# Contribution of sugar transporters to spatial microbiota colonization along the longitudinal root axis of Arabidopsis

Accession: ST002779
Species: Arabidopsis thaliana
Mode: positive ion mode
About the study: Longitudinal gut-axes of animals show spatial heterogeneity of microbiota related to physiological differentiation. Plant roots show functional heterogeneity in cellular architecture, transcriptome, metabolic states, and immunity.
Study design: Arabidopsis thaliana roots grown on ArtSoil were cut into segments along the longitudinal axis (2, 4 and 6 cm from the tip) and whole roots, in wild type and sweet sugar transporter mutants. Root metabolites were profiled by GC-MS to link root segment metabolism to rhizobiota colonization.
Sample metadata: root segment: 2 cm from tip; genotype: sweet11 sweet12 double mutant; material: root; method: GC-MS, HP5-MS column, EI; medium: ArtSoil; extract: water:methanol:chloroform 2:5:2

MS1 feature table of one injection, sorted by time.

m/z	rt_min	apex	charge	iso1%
132.0	20.01	1.9e3	-	-
113.0	20.01	1.7e3	-	-
139.1	20.01	1.6e3	-	-
84.0	20.01	1.6e3	-	-
112.0	20.01	1.5e3	-	-
297.2	20.01	1.3e3	-	-
201.1	20.02	5.9e3	-	-
329.2	20.02	4.1e3	1	27
213.1	20.02	3.0e3	-	-
111.0	20.02	2.8e3	-	-
247.1	20.02	2.2e3	1	28
98.1	20.02	2.0e3	-	-
156.0	20.02	1.8e3	-	-
246.1	20.02	1.7e3	-	-
229.1	20.02	1.7e3	-	-
109.0	20.02	1.6e3	-	-
202.1	20.02	1.5e3	-	-
172.0	20.02	1.3e3	-	-
313.2	20.02	3.6e3	1	34
97.0	20.02	2.8e3	-	-
95.0	20.02	2.2e3	-	-
66.0	20.08	2.3e3	-	-
145.1	20.10	3.7e3	-	-
95.1	20.10	3.1e3	-	-
169.0	20.10	2.1e3	-	-
201.1	20.10	8.3e3	1	21
117.0	20.10	5.8e3	-	-
213.1	20.10	4.1e3	1	20
159.0	20.10	3.5e3	1	20
98.0	20.10	3.2e3	-	-
70.0	20.10	2.5e3	-	-
113.0	20.10	2.2e3	-	-
469.3	20.10	2.1e3	1	30
172.0	20.10	2.1e3	-	-
99.1	20.10	1.8e3	-	-
215.1	20.10	1.8e3	1	23
171.0	20.10	1.6e3	-	-
123.1	20.10	1.5e3	-	-
228.1	20.10	1.4e3	-	-
154.0	20.10	1.3e3	-	-
